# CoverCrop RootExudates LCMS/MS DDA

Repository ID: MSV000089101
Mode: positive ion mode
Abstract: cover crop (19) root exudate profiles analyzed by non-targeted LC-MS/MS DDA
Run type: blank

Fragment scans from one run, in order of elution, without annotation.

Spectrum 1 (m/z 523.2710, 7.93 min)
193.0805	8
237.1104	12
239.1346	11
292.1595	8
307.1522	10
335.1854	10
352.1912	8
377.2318	13
391.2413	9
463.2669	19
463.2938	13
465.2880	10
465.3593	8
523.2766	100

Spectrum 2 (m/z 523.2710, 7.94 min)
181.0853	93
181.0955	55
237.1521	48
251.1222	57
335.1805	47
377.2516	51
382.0977	46
391.2057	59
391.2360	45
405.2318	47
435.2828	53
436.3156	47
463.2665	100
465.2830	74

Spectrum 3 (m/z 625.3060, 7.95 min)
207.0633	17
211.0936	19
211.1027	15
227.1320	51
228.1315	16
276.1202	14
321.1693	16
437.2120	100
438.2269	26
439.2351	16
479.2850	18
493.2745	27
551.2544	17
579.3420	34

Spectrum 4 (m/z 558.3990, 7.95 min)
59.0495	21
109.1058	6
111.0838	7
115.0728	6
117.0913	100
175.1318	56
189.0660	6
233.1776	28
251.1976	14
255.1253	6
351.1794	6
517.2604	7
541.2256	6
541.2490	12

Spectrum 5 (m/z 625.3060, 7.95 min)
211.0949	100
249.1104	22
255.1273	23
279.1905	42
295.1874	22
297.1896	27
331.1758	45
336.1833	21
349.1819	24
437.2136	85
437.2326	46
481.2844	26
485.3756	31
551.2477	26

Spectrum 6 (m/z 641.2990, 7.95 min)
181.0844	63
353.2170	53
372.2028	54
389.1234	48
421.2159	51
441.2122	53
453.1844	100
453.2791	90
471.2098	99
560.8052	72
577.3483	93
590.8430	48
623.4424	63
624.2390	80

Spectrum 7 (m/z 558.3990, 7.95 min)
59.0498	14
109.1012	11
117.0911	100
117.1003	19
118.0940	15
175.1299	34
175.1406	15
229.1115	7
233.1738	19
247.0586	7
251.1757	9
335.2241	8
427.2019	11
558.3985	11

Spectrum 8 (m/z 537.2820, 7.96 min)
155.0734	56
237.1089	72
251.1305	100
265.1488	42
277.1546	57
345.3353	71
349.1950	55
393.0421	39
449.3040	51
456.2600	39
477.2729	83
477.3010	48
519.2613	39
520.2679	46

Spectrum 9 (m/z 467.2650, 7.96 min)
101.0559	21
101.0644	30
123.0441	53
137.1104	16
193.0890	21
212.1530	17
237.1518	17
253.1077	24
295.1476	19
335.1820	22
349.2029	17
407.2816	17
449.2727	23
467.2601	100

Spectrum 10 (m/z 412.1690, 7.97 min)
91.0629	5
149.0225	43
149.0314	10
151.0482	6
189.0546	48
207.0643	16
289.1149	15
297.0399	100
316.1306	6
355.0797	21
355.0999	12
371.2072	8
371.2254	8
396.2842	5

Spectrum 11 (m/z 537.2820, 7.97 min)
191.0739	61
195.1099	55
291.1928	67
309.1749	56
321.2029	55
379.2140	67
393.2292	64
411.0534	54
423.2386	73
449.2905	75
451.1559	75
475.3248	58
477.2785	100
478.2794	71

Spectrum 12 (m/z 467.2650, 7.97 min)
101.0589	100
123.0404	51
177.0975	46
193.0843	37
207.1366	54
235.1314	39
237.1526	80
255.1224	45
295.1666	41
295.1825	43
349.3378	56
405.3029	40
407.2388	60
407.2830	52

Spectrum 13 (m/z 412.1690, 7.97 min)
149.0252	69
189.0553	53
207.0607	7
207.0719	6
249.1566	9
253.1417	5
297.0385	100
321.2171	6
355.0818	33

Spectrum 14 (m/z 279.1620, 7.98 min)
173.0552	6
201.0474	100
202.0515	13

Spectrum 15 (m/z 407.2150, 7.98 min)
177.1280	37
178.1307	26
205.1207	34
206.1236	71
233.1255	22
238.1537	95
265.1414	33
266.1457	100
266.1555	43
325.1759	47
347.2212	97
349.2012	50
389.2287	26
389.2719	24

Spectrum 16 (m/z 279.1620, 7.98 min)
173.0562	4
201.0470	100
202.0509	10

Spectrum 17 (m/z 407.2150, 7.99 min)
205.1226	37
206.1216	20
206.1299	56
238.1557	32
265.1413	28
266.1499	100
267.1515	20
345.2875	19
347.2225	30
349.1906	18
349.2107	23
349.2365	28
389.2401	21
407.2096	17

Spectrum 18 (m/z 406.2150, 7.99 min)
177.1270	14
177.1357	6
205.1239	69
206.1284	6
219.1402	6
233.1163	7
237.1491	31
238.1539	6
265.1436	100
266.1484	13
269.1761	17
297.1709	7
347.2269	7
365.2307	9

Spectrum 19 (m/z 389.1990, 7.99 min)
123.0812	20
135.1228	9
159.1173	9
193.0843	40
209.0854	12
251.1293	20
297.2072	12
301.1793	13
313.1747	9
313.1903	14
325.2286	8
331.1886	100
348.2424	9
389.1947	18

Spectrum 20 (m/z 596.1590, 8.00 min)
149.0236	26
207.0645	100
208.0676	7
355.0843	7
413.1240	29
414.1237	6
561.1382	12

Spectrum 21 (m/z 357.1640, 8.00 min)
121.1003	7
131.0860	11
149.0992	7
149.1315	11
159.1184	6
175.1225	5
177.1286	100
178.1273	7
205.1230	100
206.1234	11
214.0940	6
265.1488	6
317.1751	8
317.2439	5

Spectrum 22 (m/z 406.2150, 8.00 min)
177.1270	20
205.1225	62
206.1193	4
233.1156	10
237.1473	22
265.1442	100
266.1374	5
266.1506	10
269.1744	13
347.2237	13

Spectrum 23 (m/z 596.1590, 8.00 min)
149.0242	18
207.0659	100
208.0692	8
355.0869	6
413.1247	19
561.1337	5

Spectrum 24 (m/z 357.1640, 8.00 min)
121.0999	11
149.0962	13
149.1341	9
149.1424	17
156.1264	9
159.1217	15
177.1286	100
178.1363	11
205.1174	56
205.1280	80
206.1253	22
210.8878	9
265.1467	13
341.2256	8

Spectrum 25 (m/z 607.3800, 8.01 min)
89.0667	90
149.0657	53
236.1220	62
267.1172	53
296.1679	100
364.1844	93
435.1880	61
461.2117	52
493.2500	80
519.2916	67
549.2711	59

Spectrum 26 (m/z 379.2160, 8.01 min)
123.0564	25
133.1125	27
137.0965	32
165.0878	25
195.0637	84
252.1045	66
291.1963	46
297.1321	34
317.2407	42
317.2546	48
319.1906	26
321.2018	26
361.2382	38
379.2155	100

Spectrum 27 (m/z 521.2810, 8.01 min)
177.0940	100
223.1386	61
261.1585	54
277.1477	77
367.2090	78
403.2356	66
435.3102	54
449.2534	61
461.2493	76
461.2818	87
461.3009	98
463.2139	57
463.2578	67
463.2758	54

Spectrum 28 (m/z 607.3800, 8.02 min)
194.1959	65
232.1397	89
267.1320	59
295.1440	79
308.1669	59
335.2175	100
351.1811	92
357.2410	76
378.2379	76
487.3358	99
504.7733	68
529.2452	81
548.2892	61
596.4221	57

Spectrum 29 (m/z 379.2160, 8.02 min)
93.0702	29
121.0978	37
123.0426	40
137.0589	37
149.0618	26
165.0875	36
185.1446	42
193.0876	65
207.1448	66
305.1870	73
307.1852	30
317.2396	38
319.2044	28
321.2042	100

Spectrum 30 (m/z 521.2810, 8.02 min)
253.1498	12
261.1636	12
263.1408	8
267.1203	7
305.1716	14
360.2138	8
363.2230	8
403.2508	12
421.2456	11
461.2516	16
463.2647	18
503.2963	11
503.3415	9
521.2756	100
